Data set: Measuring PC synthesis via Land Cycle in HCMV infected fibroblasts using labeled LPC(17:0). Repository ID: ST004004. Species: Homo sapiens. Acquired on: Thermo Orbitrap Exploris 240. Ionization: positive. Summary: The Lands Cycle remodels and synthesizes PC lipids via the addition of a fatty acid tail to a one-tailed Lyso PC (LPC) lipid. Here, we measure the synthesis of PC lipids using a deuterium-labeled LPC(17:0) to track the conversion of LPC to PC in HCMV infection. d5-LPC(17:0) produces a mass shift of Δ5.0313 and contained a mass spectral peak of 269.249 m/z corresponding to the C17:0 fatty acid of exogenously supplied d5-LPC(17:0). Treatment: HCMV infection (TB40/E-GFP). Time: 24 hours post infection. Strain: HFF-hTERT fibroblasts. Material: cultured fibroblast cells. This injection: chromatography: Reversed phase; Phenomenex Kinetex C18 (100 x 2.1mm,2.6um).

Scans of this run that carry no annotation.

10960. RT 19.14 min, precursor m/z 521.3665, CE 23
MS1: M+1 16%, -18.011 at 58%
# over 25%
202.0775
# 5 to 25%
418.3055	453.2256	469.1216	485.1335

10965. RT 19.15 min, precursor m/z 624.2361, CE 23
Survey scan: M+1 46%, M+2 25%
# over 25%
202.0780	221.0847	295.1038	356.1446
# 5 to 25%
77.0634	81.0651	87.9483	126.9205	191.9872	239.0946	325.9568	431.7827	512.7216	567.3721

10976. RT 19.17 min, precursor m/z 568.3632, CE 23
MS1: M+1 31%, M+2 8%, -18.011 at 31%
# over 25%
202.0780	483.2705
# 5 to 25%
90.0146	316.8697

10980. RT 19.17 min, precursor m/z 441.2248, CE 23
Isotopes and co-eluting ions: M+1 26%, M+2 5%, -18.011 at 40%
# over 25%
441.2244
# up to 5%
202.0779

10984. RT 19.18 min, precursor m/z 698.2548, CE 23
# over 25%
102.1277	202.0778	221.0841	239.0951	295.1037	369.1232	509.4559	537.4879
# 5 to 25%
128.1248	151.9705	355.7521	397.3306	404.4066	425.3623	446.4390	452.0790	481.4265

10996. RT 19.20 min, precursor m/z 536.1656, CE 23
# over 25%
202.0776	281.0518	299.0614	415.0370
# 5 to 25%
58.9660	77.9800	121.1243	126.9672	187.1571	235.2715	503.1075	509.5790	516.8335

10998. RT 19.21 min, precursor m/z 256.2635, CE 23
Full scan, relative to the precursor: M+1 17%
# over 25%
256.2633
# up to 5%
256.1853

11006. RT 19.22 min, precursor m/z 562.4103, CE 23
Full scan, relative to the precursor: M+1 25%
# over 25%
202.0780	409.2919	442.0245
# 5 to 25%
63.9651	316.9964	424.6890	504.0182

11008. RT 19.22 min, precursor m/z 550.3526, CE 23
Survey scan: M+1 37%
# over 25%
87.8872	118.1052	202.0777	262.8857	335.9798	385.6617	387.4432	483.2726
# 5 to 25%
80.8886	144.1696

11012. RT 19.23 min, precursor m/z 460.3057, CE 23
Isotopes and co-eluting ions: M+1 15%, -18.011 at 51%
# over 25%
202.0777
# 5 to 25%
77.9038	82.9448	111.9163	203.1888	265.2292	347.8958	382.2565	402.1751	440.9890	460.3034

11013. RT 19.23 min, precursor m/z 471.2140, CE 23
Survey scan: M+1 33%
# over 25%
471.2138
# 5 to 25%
202.0775
# up to 5%
54.9685	65.0372	263.9489

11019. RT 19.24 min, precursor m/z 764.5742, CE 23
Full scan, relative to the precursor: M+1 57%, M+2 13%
# over 25%
102.1277	663.4536
# 5 to 25%
202.0780	257.8876	465.3961	504.4222	558.6924	607.3887
# up to 5%
85.1013	217.8341	317.8447	445.8052	669.7135

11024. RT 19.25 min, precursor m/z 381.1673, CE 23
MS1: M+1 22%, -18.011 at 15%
# over 25%
381.1673
# up to 5%
202.0777

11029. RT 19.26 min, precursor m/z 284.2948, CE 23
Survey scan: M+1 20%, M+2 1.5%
# over 25%
284.2946
# up to 5%
202.0775

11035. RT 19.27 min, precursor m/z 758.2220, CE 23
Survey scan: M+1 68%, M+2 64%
# over 25%
281.0510	299.0618	355.0694	359.0284	415.0368	429.0885	503.1073
# 5 to 25%
149.0445	167.0557	202.0783	221.0846	225.0437	239.0951	295.1036	341.0183	369.1224	758.2223

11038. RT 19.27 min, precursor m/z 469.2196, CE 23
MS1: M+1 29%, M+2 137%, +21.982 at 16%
# over 25%
469.2195
# 5 to 25%
202.0778
# up to 5%
203.1486	249.0105	266.2424	411.3587	454.0767

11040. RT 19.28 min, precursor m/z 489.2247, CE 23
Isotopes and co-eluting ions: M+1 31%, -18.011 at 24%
# over 25%
489.2246
# up to 5%
54.9041	112.1021	202.0778	266.7899	377.1888	418.9926	433.2475

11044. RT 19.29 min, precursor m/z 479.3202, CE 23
# over 25%
202.0780
# 5 to 25%
147.9960	220.2194	233.9245	270.3026	278.3260	301.9187	354.7752

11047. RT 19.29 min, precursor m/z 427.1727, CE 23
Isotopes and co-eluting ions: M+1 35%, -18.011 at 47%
# over 25%
427.1725
# 5 to 25%
202.0778
# up to 5%
81.0699	116.0420	132.0318	133.1213	179.9351	227.1569	231.9039	318.1919	333.2057	399.0737

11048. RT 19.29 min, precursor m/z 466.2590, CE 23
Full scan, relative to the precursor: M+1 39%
# over 25%
107.9666	202.0775	284.8539	381.1667
# 5 to 25%
67.9436	82.0917	83.9090	151.8259	247.1319	448.2613

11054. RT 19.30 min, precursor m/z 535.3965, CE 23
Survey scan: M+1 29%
# over 25%
535.3965
# 5 to 25%
202.0777
# up to 5%
67.8915	104.0015	110.1197	135.0800	231.2716	276.9225	281.0523	299.0609	307.3382	369.2997	399.1782	415.0361	428.5131	503.1089	519.0093

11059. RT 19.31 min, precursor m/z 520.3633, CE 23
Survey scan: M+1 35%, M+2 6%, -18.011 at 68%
# over 25%
202.0777
# 5 to 25%
91.0255	95.9627	149.1592	193.2265	197.0542	283.3108	342.0162

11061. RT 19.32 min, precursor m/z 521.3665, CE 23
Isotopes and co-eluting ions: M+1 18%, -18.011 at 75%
# over 25%
202.0780
# 5 to 25%
167.1072	213.0394	224.9671	340.9253

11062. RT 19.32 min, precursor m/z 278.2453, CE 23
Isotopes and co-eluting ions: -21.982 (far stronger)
# over 25%
149.0235	202.0780	278.2457
# 5 to 25%
52.9457	57.0331	76.9806	100.1240	106.9435	113.8514	154.0089	241.9365

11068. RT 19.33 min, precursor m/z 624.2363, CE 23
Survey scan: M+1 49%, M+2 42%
# over 25%
202.0776	295.1033	369.1219
# 5 to 25%
141.1642	180.0845	227.8032	239.0954	574.7949

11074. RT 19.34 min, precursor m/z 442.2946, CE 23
# over 25%
202.0776	442.2993
# 5 to 25%
74.9090	97.9659	160.1024	200.0612	266.8503	405.3210

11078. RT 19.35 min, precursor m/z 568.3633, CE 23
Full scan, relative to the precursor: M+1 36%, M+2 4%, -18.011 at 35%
# over 25%
202.0775	329.3451	483.2719
# 5 to 25%
88.9169	150.1284	155.8800	167.0613	227.0287	263.0483	336.2316	374.9506

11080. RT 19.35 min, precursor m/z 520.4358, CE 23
# over 25%
202.0775
# 5 to 25%
141.9356	162.9593	189.9801	192.0622	197.7753	234.8787	249.2171

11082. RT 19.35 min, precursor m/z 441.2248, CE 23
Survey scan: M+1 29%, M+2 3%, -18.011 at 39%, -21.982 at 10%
# over 25%
441.2245
# up to 5%
202.0774

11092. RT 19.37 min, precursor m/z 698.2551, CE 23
# over 25%
102.1277	202.0777	221.0847	239.0951	295.1033	369.1228	509.4558
# 5 to 25%
81.0088	106.0107	182.1784	209.0379	256.0201	304.8109	397.3340	470.0926	531.8068	537.4893	559.1859

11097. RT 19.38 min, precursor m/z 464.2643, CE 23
# over 25%
57.8793	202.0782	208.7416
# 5 to 25%
62.5255	128.1127

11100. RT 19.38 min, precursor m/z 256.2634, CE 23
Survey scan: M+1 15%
# over 25%
256.2633
# up to 5%
256.1858

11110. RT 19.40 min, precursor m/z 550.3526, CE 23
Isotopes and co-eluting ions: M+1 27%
# over 25%
142.8191	202.0779	249.8740	532.4392

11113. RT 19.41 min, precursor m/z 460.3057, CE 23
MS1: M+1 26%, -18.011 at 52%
# over 25%
52.0758	56.0848	202.0779	203.0813	220.8395	312.8687
# 5 to 25%
107.9221	109.9897	449.7015

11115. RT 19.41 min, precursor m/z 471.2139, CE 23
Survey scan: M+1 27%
# over 25%
471.2139
# 5 to 25%
202.0774
# up to 5%
78.9639	118.9651	162.8379	172.9125	203.0813	376.7782

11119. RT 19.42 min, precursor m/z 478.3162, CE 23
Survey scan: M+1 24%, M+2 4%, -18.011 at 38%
# over 25%
202.0783
# 5 to 25%
243.0926	387.1176	471.8474

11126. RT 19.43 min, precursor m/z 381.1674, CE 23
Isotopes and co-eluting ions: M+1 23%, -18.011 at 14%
# over 25%
381.1673
# up to 5%
202.0779

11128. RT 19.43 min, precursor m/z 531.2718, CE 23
# over 25%
531.2718
# 5 to 25%
202.0781
# up to 5%
176.0265	266.1750	285.7812	296.7240	345.2122	369.2996	370.3026

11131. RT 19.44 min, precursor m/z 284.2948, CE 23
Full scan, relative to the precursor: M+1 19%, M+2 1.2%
# over 25%
284.2946
# up to 5%
202.0775

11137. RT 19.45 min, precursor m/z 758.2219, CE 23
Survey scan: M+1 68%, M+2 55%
# over 25%
281.0513	299.0617	355.0703	359.0291	415.0367	429.0889	503.1072
# 5 to 25%
149.0451	167.0557	202.0777	221.0838	225.0435	239.0954	295.1037	341.0185	475.0022	758.2254

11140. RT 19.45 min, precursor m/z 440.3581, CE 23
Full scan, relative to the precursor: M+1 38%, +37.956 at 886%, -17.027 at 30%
# over 25%
61.9876	62.8865	76.9133	96.0768	97.0125	133.0506	135.9354	137.9207	177.1118	202.0777	316.8940	333.3329	344.2749	423.3329
# 5 to 25%
324.8542

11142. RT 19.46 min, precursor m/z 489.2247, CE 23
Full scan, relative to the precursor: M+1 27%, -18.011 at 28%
# over 25%
489.2245
# up to 5%
202.0780	328.2417	377.1890	418.9965	433.2504

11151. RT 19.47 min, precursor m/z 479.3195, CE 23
# over 25%
202.0780
# 5 to 25%
59.0103	221.0927	221.1063	282.7247	333.7210	339.9268

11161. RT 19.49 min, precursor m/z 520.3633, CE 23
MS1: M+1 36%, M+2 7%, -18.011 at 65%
# over 25%
202.0778	495.8048
# 5 to 25%
93.8970	221.0862	234.1974	300.0618	375.1931	398.4348

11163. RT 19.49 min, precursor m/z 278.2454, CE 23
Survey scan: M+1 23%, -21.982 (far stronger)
# over 25%
149.0233	202.0778	278.2455

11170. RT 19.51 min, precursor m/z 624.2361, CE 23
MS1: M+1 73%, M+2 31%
# over 25%
202.0778	239.0946	295.1028
# 5 to 25%
81.0476	101.8659	218.8685	233.9870	368.3345	391.7861	605.3396	618.4515

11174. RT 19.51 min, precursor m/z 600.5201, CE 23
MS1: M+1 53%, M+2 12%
# over 25%
133.0858	202.0775	415.2535
# 5 to 25%
69.0817	109.8853	111.9619	123.8832	144.8131	148.0837	261.7050	285.7061	396.8824

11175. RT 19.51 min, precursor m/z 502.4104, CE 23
# over 25%
202.0784	299.0623	415.0363
# 5 to 25%
64.9122	138.0139	204.1666	236.0983	274.7851	281.0518	345.3340	346.0023	393.7139

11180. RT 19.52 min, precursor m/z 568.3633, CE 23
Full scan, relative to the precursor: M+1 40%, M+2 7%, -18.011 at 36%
# over 25%
202.0777	483.2711
# 5 to 25%
260.8852	268.0932	548.9525

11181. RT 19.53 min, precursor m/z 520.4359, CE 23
# over 25%
202.0777
# 5 to 25%
105.0449	105.1273	197.1503	203.0815	228.1031	228.9061	259.7438	444.7985	498.4920

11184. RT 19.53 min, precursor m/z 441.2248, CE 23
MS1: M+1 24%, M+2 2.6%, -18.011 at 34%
# over 25%
441.2245
# up to 5%
202.0774

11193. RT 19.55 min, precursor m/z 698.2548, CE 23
# over 25%
102.1277	202.0778	239.0951	295.1032	369.1220	509.4562
# 5 to 25%
75.9601	80.0965	105.9976	203.2309	221.0843	397.3302	425.3648	425.6938	453.3945	481.4239	537.4871	540.3458

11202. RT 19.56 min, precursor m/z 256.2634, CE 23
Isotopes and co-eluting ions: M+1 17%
# over 25%
256.2633
# up to 5%
202.0780

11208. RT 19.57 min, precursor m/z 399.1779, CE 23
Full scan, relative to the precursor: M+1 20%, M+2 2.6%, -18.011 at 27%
# over 25%
399.1775
# up to 5%
116.1069	134.1175	202.0773	380.3526

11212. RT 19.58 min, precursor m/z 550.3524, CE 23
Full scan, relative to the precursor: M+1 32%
# over 25%
202.0780	203.0813
# 5 to 25%
97.0590	347.1160

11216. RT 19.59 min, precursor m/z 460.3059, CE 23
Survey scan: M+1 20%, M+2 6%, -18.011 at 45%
# over 25%
202.0778	460.3076
# 5 to 25%
58.9831	62.0082	117.9074	144.1024	332.9043

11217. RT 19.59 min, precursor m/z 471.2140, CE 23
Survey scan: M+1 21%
# over 25%
471.2142
# 5 to 25%
202.0777
# up to 5%
60.8955	164.1676	184.9357

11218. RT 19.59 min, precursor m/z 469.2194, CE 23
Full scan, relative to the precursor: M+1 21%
# over 25%
469.2195
# 5 to 25%
202.0778
# up to 5%
75.1062	111.9613

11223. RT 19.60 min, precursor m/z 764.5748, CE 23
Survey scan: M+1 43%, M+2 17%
# over 25%
102.1277
# 5 to 25%
202.0783	607.3909	663.4542
# up to 5%
165.1945	263.3195	501.4977

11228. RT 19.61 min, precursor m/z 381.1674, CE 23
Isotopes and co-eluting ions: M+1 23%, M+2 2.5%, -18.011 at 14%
# over 25%
381.1674
# up to 5%
202.0776

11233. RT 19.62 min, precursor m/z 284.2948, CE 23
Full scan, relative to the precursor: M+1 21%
# over 25%
284.2947
# up to 5%
202.0778

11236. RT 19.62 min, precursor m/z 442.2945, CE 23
# over 25%
202.0777	442.3005
# 5 to 25%
101.8757	107.8623	127.8252	194.2480	226.2084	266.2841	290.2621	296.7581	326.8780

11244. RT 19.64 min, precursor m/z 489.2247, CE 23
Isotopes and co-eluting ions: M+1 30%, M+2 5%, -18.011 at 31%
# over 25%
489.2246
# up to 5%
202.0777	271.0492	300.0446	335.2829	358.9256	377.1880	433.2507
